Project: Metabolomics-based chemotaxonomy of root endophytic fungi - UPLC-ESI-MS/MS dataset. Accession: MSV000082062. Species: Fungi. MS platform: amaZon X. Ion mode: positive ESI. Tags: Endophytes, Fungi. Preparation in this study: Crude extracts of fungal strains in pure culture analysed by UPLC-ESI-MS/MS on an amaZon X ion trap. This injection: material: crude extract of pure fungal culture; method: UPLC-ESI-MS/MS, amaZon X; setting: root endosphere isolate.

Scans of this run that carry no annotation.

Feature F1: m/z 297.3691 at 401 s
m/e,Relative intensity
149.1321,5
153.0221,3
155.1306,4
167.0879,5
191.1277,11
209.1794,4
219.1562,12
247.1602,8
265.1483,12
279.1947,100
280.1200,21

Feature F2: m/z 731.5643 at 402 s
m/e,Relative intensity
625.2368,100
647.3183,52
667.1763,3
668.1894,4
669.2740,11
671.2185,10
684.1907,4
685.1603,4
686.2021,3
694.2030,6
711.2013,3
711.8802,4
712.3610,6
713.1073,5
714.1990,9

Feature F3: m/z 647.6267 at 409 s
m/e,Relative intensity
412.1241,4
500.3062,4
506.3251,4
557.2943,17
558.3440,5
575.2809,5
584.2896,3
585.2747,16
586.2057,6
601.3422,13
602.3802,6
603.2684,100
604.2905,35
605.2971,9
611.2958,8
612.2272,4
619.3409,15
620.3152,5
628.1795,4
629.2781,70
630.2241,24
631.2459,6

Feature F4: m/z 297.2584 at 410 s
m/e,Relative intensity
109.0870,7
135.1495,7
151.1086,5
153.0699,9
154.0420,6
155.0238,9
167.0619,6
180.0047,4
190.1030,4
190.9168,3
191.1411,5
193.0911,5
194.1322,14
201.1510,4
204.1836,4
207.1743,4
208.1210,8
218.1480,3
219.1189,7
241.2827,5
247.1592,6
264.1605,18
265.1572,5
279.1590,100
280.1891,20

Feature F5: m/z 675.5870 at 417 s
m/e,Relative intensity
528.2994,4
544.2086,3
585.3424,17
586.3134,10
603.2942,8
613.2881,25
614.2829,7
629.4037,14
630.3092,6
631.2731,100
632.2973,41
633.3392,4
639.3275,10
640.3778,6
647.3611,18
648.3171,7
656.2628,10
657.2982,100
658.2773,50
659.3080,12

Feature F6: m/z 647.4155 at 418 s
m/e,Relative intensity
329.1812,7
330.2423,4
392.0229,3
426.0014,3
500.2255,6
501.3376,3
529.2341,3
557.3159,24
558.2943,6
575.2437,8
583.1009,3
583.3483,3
584.2629,3
585.2301,22
586.2692,8
600.2670,3
601.3305,21
602.3210,7
603.2631,100
604.2739,19
605.2351,7
611.2579,10
612.2144,5
619.3027,14
620.3039,9
628.1973,10
629.2937,90
630.2449,37
631.1670,9
645.2668,3

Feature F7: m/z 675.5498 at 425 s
m/e,Relative intensity
528.2910,4
560.1708,8
561.1434,5
585.3185,23
586.3120,9
603.2734,4
613.2994,14
614.3698,4
629.3497,21
630.2991,5
631.3082,100
632.2963,36
633.3218,10
639.3318,9
640.2532,4
647.3389,15
648.4184,5
656.2977,10
657.3315,82
658.3342,32
659.2471,5

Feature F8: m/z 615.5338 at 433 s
m/e,Relative intensity
209.0819,8
319.1565,100
320.1246,10
322.1191,36
393.2693,5
409.1971,5
421.2386,44
515.1160,4
539.9601,4
585.3081,4
597.3159,6
600.7415,4

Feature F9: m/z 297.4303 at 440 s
m/e,Relative intensity
107.1182,22
111.0318,6
119.1300,5
121.0738,33
125.0518,26
131.1609,11
133.0936,7
135.0891,24
137.0864,13
139.1443,13
145.1537,11
149.1839,17
151.1360,14
153.0065,34
155.0919,70
156.1301,6
159.1874,7
161.1073,5
163.0296,22
167.0816,45
173.1742,20
175.1416,7
177.1188,51
180.2011,10
181.1058,12
191.1098,58
201.1200,10
205.0813,5
209.1353,100
210.1774,12
219.2546,22
223.0220,7
247.1663,6
265.1132,57
279.1445,63
280.0507,9

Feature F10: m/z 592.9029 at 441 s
m/e,Relative intensity
295.1399,16
297.2624,100
298.2430,10
313.0112,9
335.0372,14
335.8665,10
355.1419,11
365.1710,9
369.0865,11
380.8974,8
406.2415,9
411.2446,10
432.0698,10
461.1832,13
466.2051,13
478.2112,10
512.2062,10
529.1237,9
531.0770,17
531.3730,10
532.0778,17
533.1091,9
534.0873,15
546.2362,9
547.0623,11
552.0236,8
554.1403,8
557.2960,12
559.1700,18
573.2108,62
574.2216,52
574.9997,22
575.2041,34
576.2285,39
577.0406,12
584.0541,12

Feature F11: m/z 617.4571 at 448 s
m/e,Relative intensity
181.1022,3
209.1263,9
294.1356,5
322.1631,59
323.1807,10
393.2169,19
394.2635,7
409.2899,7
421.2002,100
422.2129,18
504.2553,3
534.2612,3
559.1370,4
598.2358,4
599.1744,6
600.1807,4
601.0732,6

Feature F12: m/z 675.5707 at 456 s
m/e,Relative intensity
528.2460,6
574.2194,3
585.3116,18
586.2499,11
603.3263,4
613.2798,15
614.2698,5
629.3443,17
630.3699,8
631.3213,100
632.3358,32
633.2704,11
638.1013,3
639.3288,12
640.3184,5
647.3781,14
648.3549,8
656.2986,20
657.3021,85
658.3298,35
659.3407,7
660.1181,3

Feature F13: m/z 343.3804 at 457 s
m/e,Relative intensity
100.0246,3
105.1447,4
109.1150,3
157.9905,3
175.1142,9
223.1154,6
231.1152,4
236.0531,4
240.2653,100
242.1783,4
275.9605,3
278.0848,4
301.0221,4
303.8967,4
308.2405,4
318.9594,4
324.2213,27
325.2346,31
326.2456,8
341.1156,4

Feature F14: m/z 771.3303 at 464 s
m/e,Relative intensity
343.1039,6
345.0695,5
385.0872,14
386.0797,8
496.1665,5
503.0247,5
505.1133,7
515.1798,6
519.0708,7
535.0840,20
536.0916,9
537.0858,13
559.1004,5
560.1376,7
562.9818,14
577.0939,100
578.0470,51
579.0461,92
580.0358,16
581.0753,6
619.0541,7
651.0652,20
669.1524,5
679.0521,12
697.0451,12
698.1247,6
709.2654,5
711.0737,5
721.0461,13
729.0955,5
739.0806,14
751.0851,7
751.3724,5
752.3324,15
753.1735,16
754.2620,11

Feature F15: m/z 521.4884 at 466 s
m/e,Relative intensity
165.0836,7
201.1420,11
217.1055,4
229.0946,4
259.1123,4
259.9304,3
299.2828,4
337.1982,8
338.1911,3
341.0406,3
356.1710,3
367.1740,100
368.2328,15
369.1844,4
385.2399,28
386.1771,5
405.0607,4
425.2777,6
443.2051,4
474.1435,10
475.0888,4
476.2497,5
477.1199,4
484.3171,6
485.5070,4
486.2302,4
502.2578,12
503.2308,56
504.2226,33
504.7013,3
505.2106,7
505.6774,4

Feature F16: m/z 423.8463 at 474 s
m/e,Relative intensity
165.1307,22
193.0719,8
227.1006,8
241.0997,7
243.0658,17
259.1981,8
261.1528,32
263.1094,11
265.0662,14
267.1158,13
269.2014,7
281.1758,24
282.1677,14
283.1663,9
285.2236,9
291.1674,10
293.1386,7
295.2023,26
297.1838,14
305.2177,12
307.2321,9
321.0483,9
323.1731,10
325.2475,39
327.1580,7
341.1352,7
352.1998,7
369.1792,7
379.3307,16
388.3083,8
389.2673,25
397.1399,8
404.2086,25
405.2674,50
406.3368,18
407.2615,100

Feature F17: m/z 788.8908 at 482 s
m/e,Relative intensity
324.9907,3
369.1093,4
371.0412,4
387.0798,100
401.0533,54
402.0494,11
403.0553,52
595.0520,9
771.0663,4

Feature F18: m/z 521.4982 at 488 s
m/e,Relative intensity
165.1191,6
167.1008,4
171.1847,3
175.1858,5
177.0512,5
185.1256,3
191.1462,3
201.1549,8
202.1941,5
203.0675,3
213.1552,4
217.0632,3
283.1232,3
288.1913,3
296.0766,3
297.0924,4
315.1784,3
323.1495,4
337.2443,6
367.2122,100
368.1819,29
369.1653,5
379.2387,4
385.2077,37
386.1768,9
387.2790,5
406.2197,6
421.1552,5
423.2448,9
443.3184,5
474.2012,3
477.3275,3
485.3078,5
502.2236,9
503.2251,45
504.1620,16

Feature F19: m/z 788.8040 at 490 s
m/e,Relative intensity
341.0206,3
369.0321,6
387.0561,32
401.0748,100
402.0686,19
403.0604,23
674.3798,4
742.1039,3
769.2396,5
770.1494,4
771.1464,8

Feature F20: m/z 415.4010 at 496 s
m/e,Relative intensity
119.1324,100
120.1348,7
127.0615,9
133.0630,16
151.0797,3
247.0067,6
259.0268,5
277.0649,13
279.1195,5
295.0330,34
296.0740,4
397.0959,15
398.0802,4

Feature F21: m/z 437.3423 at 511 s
m/e,Relative intensity
161.1691,18
188.1473,8
265.2007,6
267.1482,6
277.1378,6
279.2434,5
281.2672,13
283.1447,7
291.1718,9
296.0593,6
297.0229,6
303.0603,100
304.0625,17
309.1669,8
310.2865,6
315.1756,10
335.1488,7
349.2069,7
352.1973,6
353.2547,6
360.0534,7
365.0536,6
377.2050,8
378.2480,5
383.0844,6
392.1025,6
400.3097,6
401.0351,5
401.2427,8
406.2104,11
407.3286,7
408.2242,29
417.2504,10
418.2425,7
419.2707,53
420.1648,19

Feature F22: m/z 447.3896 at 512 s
m/e,Relative intensity
247.1912,31
248.1783,4
411.3295,5
428.3213,9
429.3031,100
430.3159,27

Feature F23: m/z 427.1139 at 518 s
m/e,Relative intensity
173.1292,25
174.1824,15
196.1003,4
243.1947,3
245.1779,100
246.2068,14
297.1699,4
314.1437,10
407.2878,4

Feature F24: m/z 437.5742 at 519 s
m/e,Relative intensity
161.1243,100
173.1014,4
191.0912,3
279.2654,18
283.1627,4
295.2249,4
303.1364,11
408.2688,25
409.2977,14
418.2594,5
419.2915,9
420.2504,4
421.3477,6

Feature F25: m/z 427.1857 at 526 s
m/e,Relative intensity
171.0724,8
172.0554,4
173.1039,20
174.1304,8
196.1643,8
214.0692,6
231.1591,6
232.1333,4
238.2165,4
243.1261,9
245.2018,57
246.1241,7
249.1244,6
267.1046,5
269.1766,7
279.2114,4
283.2517,5
284.2160,4
285.2115,9
286.1567,5
297.2756,7
314.1771,5
319.0946,7
320.1783,5
355.2713,5
380.2914,4
381.3492,4
389.2686,51
390.2491,21
391.2412,16
399.3990,5
407.2296,34
407.3949,7
408.2743,100
409.2684,76
410.2432,20

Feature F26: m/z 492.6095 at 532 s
m/e,Relative intensity
276.0909,5
294.1390,6
438.3017,5
456.2928,43
457.2844,16
474.2880,100
475.2854,30
476.2681,6

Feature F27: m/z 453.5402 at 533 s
m/e,Relative intensity
160.1161,6
175.1220,100
176.0859,14
185.0692,3
203.1668,3
247.1897,4
248.2365,4
279.2531,11
280.2210,4
293.2004,4
296.0849,4
297.2588,4
311.2277,4
377.0862,4
408.3155,6
409.1942,4
410.1005,4
417.2281,4
418.2293,4
434.2906,13
435.2628,17
436.1568,9
436.3579,5
437.1398,15
445.2717,3

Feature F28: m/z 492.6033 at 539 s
m/e,Relative intensity
276.1201,3
294.1325,3
438.3115,5
456.3164,44
457.2965,15
473.3043,3
474.3045,100
475.2480,31
476.2566,4

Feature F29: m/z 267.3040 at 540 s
m/e,Relative intensity
107.1226,3
109.1207,47
110.9889,3
113.0834,5
119.1006,16
121.1155,10
124.9754,10
127.0841,10
128.9274,4
133.0272,17
133.1702,9
139.0878,4
147.1007,4
149.1558,7
151.1624,44
153.0731,9
154.1008,100
155.1248,31
159.1454,3
161.0604,10
163.1158,5
167.0596,29
177.0533,5
205.1471,7
206.1467,8
211.0786,9
219.1468,9

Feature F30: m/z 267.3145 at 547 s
m/e,Relative intensity
109.1238,23
119.0517,10
120.1468,19
123.0833,100
125.0829,23
127.0896,22
136.9906,58
138.1451,9
153.0189,13
153.9059,42
154.1109,16
154.8960,49
155.1080,35
156.0532,28
157.0496,5
170.1465,43
175.0449,40
181.0971,18
186.0218,21
188.0527,24
210.1778,25
210.7675,5
211.0775,61
223.1769,11
225.1157,25
237.1784,7
249.1770,59

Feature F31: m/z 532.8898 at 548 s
m/e,Relative intensity
267.1507,100
279.1792,16
377.0290,13
377.2659,12
379.3316,14
398.1469,12
400.0658,15
421.0858,14
433.2314,19
441.0878,37
442.2439,12
443.3856,13
448.4210,14
455.2921,10
469.0566,19
472.1983,12
473.2622,14
483.2017,41
484.2294,16
487.2446,21
488.2269,21
496.0354,25
496.2818,13
498.3475,19
499.2963,19
500.3138,14
503.9284,14
504.2245,21
505.2050,11
508.0639,15
508.6135,15
513.2970,55
514.1791,57
515.2979,51
516.2576,78
531.2064,11

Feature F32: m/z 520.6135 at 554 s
m/e,Relative intensity
184.0560,100
185.0114,6
367.2429,6
502.2882,85
503.2658,22
504.3706,4

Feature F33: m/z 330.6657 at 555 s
m/e,Relative intensity
137.1780,58
153.8514,34
167.0843,55
203.0942,29
229.9595,88
244.0527,23
247.0796,7
252.2094,53
254.0174,13
256.1466,37
258.0422,4
267.1466,22
271.1994,90
276.1465,11
283.1468,88
286.1151,11
294.3517,59
300.1672,3
309.8024,26
311.2450,100
312.1701,97
313.2381,65
313.9543,11
328.9698,25

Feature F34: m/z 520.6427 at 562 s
m/e,Relative intensity
165.0318,9
177.1427,4
179.0327,3
184.1088,67
191.1016,4
201.1171,9
245.1170,4
337.1853,5
367.2349,92
368.1910,19
385.2059,32
386.1946,7
441.2409,5
502.2766,100
503.2370,63
504.2398,15

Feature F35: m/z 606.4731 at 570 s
m/e,Relative intensity
308.1445,27
309.1586,7
336.1633,17
393.1426,9
394.2021,6
421.2016,26
422.2042,14
493.1949,49
494.1914,8
521.2347,100
522.2277,33

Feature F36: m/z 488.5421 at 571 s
m/e,Relative intensity
252.0552,3
264.0699,19
290.0477,12
320.1536,5
332.0975,11
348.1562,3
452.2525,5
454.2617,4
470.2626,100
471.2544,30
472.2372,9

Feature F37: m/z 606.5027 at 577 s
m/e,Relative intensity
281.2577,17
308.1418,45
336.1765,17
343.1995,14
393.0815,14
393.3907,9
407.2156,12
408.2003,8
421.1754,43
422.2327,19
423.2628,10
479.2206,9
480.2229,11
490.1590,10
492.3346,12
493.2144,100
494.2437,36
498.8391,11
521.1826,80
521.3145,9
522.2706,47
525.1586,20
526.2121,22
541.3342,9
543.1274,26
545.0190,9
548.3870,14
559.2366,14
561.2241,9
570.2197,14
571.1326,9
587.2908,57
588.2244,77
589.1074,81
590.0651,12
591.7108,9

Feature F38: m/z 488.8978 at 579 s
m/e,Relative intensity
256.1141,3
274.1084,3
292.1275,5
316.1354,4
436.3036,18
454.2834,89
472.3030,100

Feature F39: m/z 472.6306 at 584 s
m/e,Relative intensity
274.0986,3
316.1148,14
454.2915,100
455.2663,29
456.2680,5

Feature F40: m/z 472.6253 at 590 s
m/e,Relative intensity
274.1256,3
316.1856,15
317.1481,3
454.2693,100
455.2450,32
456.2923,5
